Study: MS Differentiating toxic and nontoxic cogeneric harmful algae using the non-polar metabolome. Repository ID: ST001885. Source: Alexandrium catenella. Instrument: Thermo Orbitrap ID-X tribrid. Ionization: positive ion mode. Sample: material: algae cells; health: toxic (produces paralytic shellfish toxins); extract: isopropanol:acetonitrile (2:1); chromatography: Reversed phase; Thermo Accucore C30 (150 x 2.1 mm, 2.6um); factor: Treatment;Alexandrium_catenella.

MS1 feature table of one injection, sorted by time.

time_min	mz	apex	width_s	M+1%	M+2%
6.92	771.633	6.4e5	2	-	-
6.92	1022.754	6.1e5	4	-	-
6.92	929.800	6.1e5	4	-	-
6.92	1028.828	5.9e5	4	99	-
6.93	978.812	3.1e6	4	65	-
6.93	954.718	2.4e6	3	59	-
6.93	970.807	1.3e6	7	-	-
6.93	913.689	1.2e6	3	79	-
6.93	990.724	1.0e6	7	-	-
6.93	1052.791	9.5e5	6	41	-
6.93	989.721	8.3e5	6	-	-
6.93	770.630	8.0e5	3	-	-
6.93	1016.828	7.4e5	6	66	-
6.93	906.774	6.1e5	8	-	-
6.93	1183.892	5.9e5	2	-	-
6.93	863.616	5.6e5	3	-	-
6.93	391.284	4.9e6	24	34	-
6.93	871.573	3.8e6	4	69	20
6.93	478.389	2.9e6	15	-	-
6.93	905.684	2.2e6	7	50	-
6.93	371.316	1.7e6	9	-	-
6.93	1011.842	8.2e5	9	-	-
6.93	1003.779	8.2e5	10	-	-
6.93	279.159	7.1e5	19	-	-
6.93	338.342	6.3e5	8	-	-
6.93	818.687	6.3e5	3	-	-
6.94	1192.881	3.4e6	4	77	27
6.94	780.629	2.1e6	7	54	-
6.94	860.734	2.1e6	4	80	-
6.94	1047.807	6.0e5	6	-	-
6.95	954.755	4.2e6	4	78	34
6.95	889.632	2.0e6	4	62	21
6.95	1052.828	2.0e6	6	100	-
6.95	996.823	1.6e6	7	81	-
6.95	834.718	1.4e6	3	57	-
6.95	980.770	1.0e6	3	58	-
6.96	1044.802	4.1e6	3	81	-
6.96	931.700	3.9e6	5	51	21
6.96	968.770	3.2e6	3	67	-
6.96	988.739	2.9e6	3	-	-
6.96	902.735	2.0e6	6	21	-
6.96	794.687	1.8e6	3	64	-
6.96	810.718	1.7e6	4	62	-
6.96	1010.838	1.2e6	7	-	-
6.96	1078.843	1.2e6	4	49	-
6.96	768.672	1.2e6	3	56	-
6.96	1066.843	1.1e6	4	92	-
6.96	949.711	1.0e6	4	-	-
6.96	971.810	9.8e5	4	-	-
6.96	1029.792	7.8e5	9	-	-
6.96	994.786	7.3e5	3	56	-
6.96	1209.908	7.1e5	4	-	-
6.96	1092.859	6.8e5	3	75	-
6.97	1008.765	3.0e6	6	93	-
6.97	1081.308	2.9e6	3	95	86
6.97	965.663	2.7e6	4	89	-
6.97	840.729	1.6e6	3	52	-
6.97	1030.865	1.2e6	4	84	21
6.97	976.817	1.1e6	4	-	-
6.97	948.708	9.0e5	4	-	-
6.97	965.723	7.3e5	4	-	-
6.97	796.645	7.0e5	6	43	-
6.97	987.705	5.9e5	6	75	-
6.98	946.771	4.0e6	4	67	-
6.98	1313.048	2.5e6	3	78	38
6.98	1016.849	2.1e6	4	79	-
6.98	925.711	1.8e6	6	64	-
6.98	949.790	1.4e6	4	25	-
6.98	1415.116	8.9e5	3	104	55
6.98	1777.333	7.7e5	2	148	-
6.98	1271.001	6.2e5	3	83	-
6.98	1095.323	5.9e5	3	-	-
6.99	978.833	4.8e6	4	67	19
6.99	862.692	4.5e6	3	57	23
6.99	839.616	4.2e6	3	60	23
6.99	1218.948	3.8e6	4	70	34
6.99	1002.773	9.5e5	5	-	-
6.99	1651.287	8.3e5	2	156	83
6.99	976.760	6.6e5	8	-	-
6.99	940.760	6.2e5	10	63	-
7.00	861.680	3.9e6	4	-	-
7.00	878.745	2.4e6	6	60	16
7.00	930.750	6.4e5	9	-	-
7.00	1373.068	6.2e5	3	80	-
7.00	895.722	5.6e5	3	-	-
7.01	868.703	3.0e6	3	54	-
7.01	912.756	2.1e6	8	-	-
7.01	852.729	1.2e6	5	49	-
7.01	846.661	1.2e6	4	68	-
7.01	758.630	1.1e6	4	47	-
7.01	994.843	1.0e6	4	-	-
7.01	955.816	8.7e5	7	-	-
7.01	902.781	6.9e5	9	-	-
7.01	813.658	6.8e5	2	63	-
7.02	782.666	4.0e6	3	38	-
7.02	796.682	2.1e6	4	62	22
7.02	872.677	1.8e6	4	65	-
7.02	915.705	1.5e6	8	82	-
7.02	889.689	1.1e6	7	73	-
7.02	930.777	7.3e5	3	-	-
